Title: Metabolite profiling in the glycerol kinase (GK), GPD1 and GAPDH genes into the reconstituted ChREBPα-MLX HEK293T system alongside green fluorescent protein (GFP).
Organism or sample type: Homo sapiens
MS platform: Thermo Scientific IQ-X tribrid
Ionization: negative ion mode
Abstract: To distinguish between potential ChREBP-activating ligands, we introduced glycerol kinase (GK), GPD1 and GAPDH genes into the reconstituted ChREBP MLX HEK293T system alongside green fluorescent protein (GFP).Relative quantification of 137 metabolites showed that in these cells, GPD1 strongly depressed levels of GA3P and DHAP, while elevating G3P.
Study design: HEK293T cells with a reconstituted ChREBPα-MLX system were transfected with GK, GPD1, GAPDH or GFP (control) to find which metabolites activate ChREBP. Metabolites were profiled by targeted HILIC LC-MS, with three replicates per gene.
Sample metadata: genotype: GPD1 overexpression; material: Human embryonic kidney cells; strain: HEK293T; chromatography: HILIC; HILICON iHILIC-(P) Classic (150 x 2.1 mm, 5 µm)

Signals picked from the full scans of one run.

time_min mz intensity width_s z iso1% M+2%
6.26 100.004 2.1e4 19 - - -
6.26 153.030 2.0e4 10 - - -
6.26 212.979 1.9e4 9 - - -
6.26 219.106 1.9e4 15 - - -
6.26 197.022 1.8e4 14 - - -
6.26 74.940 1.8e4 22 - - -
6.26 101.061 1.3e4 19 - - -
6.26 342.167 1.3e4 7 - - -
6.28 78.959 6.9e4 9 - - -
6.28 172.958 4.6e4 22 - - -
6.28 209.934 4.3e4 9 - - -
6.28 132.946 3.9e4 9 - - -
6.28 130.889 3.7e4 15 - - -
6.28 201.124 3.3e4 9 - - -
6.28 288.909 3.3e4 10 - - -
6.28 123.949 1.9e4 14 - - -
6.28 144.970 1.6e4 15 - - -
6.28 268.901 1.4e4 9 - - -
6.31 171.077 1.8e5 7 1 8 -
6.31 222.044 1.6e5 9 1 9 -
6.31 323.079 1.2e5 10 1 12 -
6.31 232.924 5.7e4 18 - - -
6.31 140.976 4.9e4 16 - - -
6.31 84.045 4.8e4 9 - - -
6.31 165.837 3.4e4 9 - - -
6.31 312.999 2.0e4 4 - - -
6.33 135.034 1.7e5 8 - - -
6.33 145.062 1.2e5 21 - - -
6.33 228.099 7.4e4 7 - - -
6.33 135.038 3.9e4 8 - - -
6.33 322.082 3.0e4 9 - - -
6.33 163.840 2.9e4 8 - - -
6.33 302.135 2.1e4 13 - - -
6.33 308.982 1.7e4 8 - - -
6.36 239.003 9.5e4 6 - - -
6.36 279.053 7.9e4 6 - - -
6.36 132.030 6.4e4 12 - - -
6.36 232.094 3.2e4 17 - - -
6.36 307.114 3.0e4 8 - - -
6.36 238.007 2.8e4 6 - - -
6.36 89.970 2.8e4 15 - - -
6.36 125.946 2.0e4 15 - - -
6.36 316.981 1.7e4 6 - - -
6.36 161.026 1.6e4 6 - - -
6.41 287.052 2.2e5 8 1 10 -
6.41 111.020 2.1e5 9 1 4 -
6.41 784.149 1.1e5 8 1 34 -
6.41 376.082 3.1e4 12 - - -
6.41 455.097 2.1e4 6 - - -
6.41 242.115 1.8e4 8 - - -
6.43 70.946 5.2e4 15 - - -
6.43 283.068 3.9e4 8 - - -
6.43 201.088 2.8e4 9 - - -
6.43 198.954 2.6e4 17 - - -
6.43 162.041 2.5e4 6 - - -
6.46 87.973 3.4e4 15 - - -
6.48 342.119 1.6e5 6 1 18 -
6.48 173.082 1.5e5 6 - - -
6.48 175.072 8.3e4 6 - - -
6.48 181.029 6.4e4 6 - - -
6.48 290.088 6.3e4 8 - - -
6.48 449.189 3.4e4 5 - - -
6.48 89.020 2.1e4 9 - - -
6.48 202.072 2.0e4 9 - - -
6.48 200.056 1.5e4 9 - - -
6.48 128.031 1.5e4 9 - - -
6.51 187.109 2.1e5 6 - - -
6.51 408.162 2.1e5 6 1 17 -
6.51 161.057 2.0e5 5 - - -
6.51 231.098 1.9e5 6 - - -
6.51 75.009 1.8e5 6 - - -
6.51 152.996 1.7e5 6 - - -
6.51 253.999 1.7e5 6 1 10 39
6.51 360.087 1.6e5 5 - - -
6.51 74.025 1.4e5 15 - - -
6.51 218.040 1.3e5 5 - - -
6.51 105.019 1.2e5 12 - - -
6.51 128.039 1.2e5 6 - - -
6.51 164.012 1.1e5 27 - - -
6.51 282.109 1.1e5 5 - - -
6.51 144.066 1.0e5 6 - - -
6.51 78.959 1.0e5 6 - - -
6.51 129.019 1.0e5 12 - - -
6.51 188.067 9.6e4 6 - - -
6.51 201.077 9.1e4 6 - - -
6.51 187.061 8.8e4 6 - - -
6.51 202.083 8.0e4 5 - - -
6.51 128.041 7.5e4 6 - - -
6.51 289.069 7.4e4 6 - - -
6.51 85.004 7.0e4 15 - - -
6.51 185.057 7.0e4 11 - - -
6.51 145.050 6.7e4 6 - - -
6.51 73.029 6.7e4 10 - - -
6.51 237.124 6.6e4 7 - - -
6.51 299.038 6.6e4 4 - - -
6.51 71.014 6.4e4 6 - - -
6.51 207.068 6.2e4 7 - - -
6.51 306.076 6.1e4 8 - - -
6.51 273.120 5.9e4 6 - - -
6.51 84.045 5.6e4 6 - - -
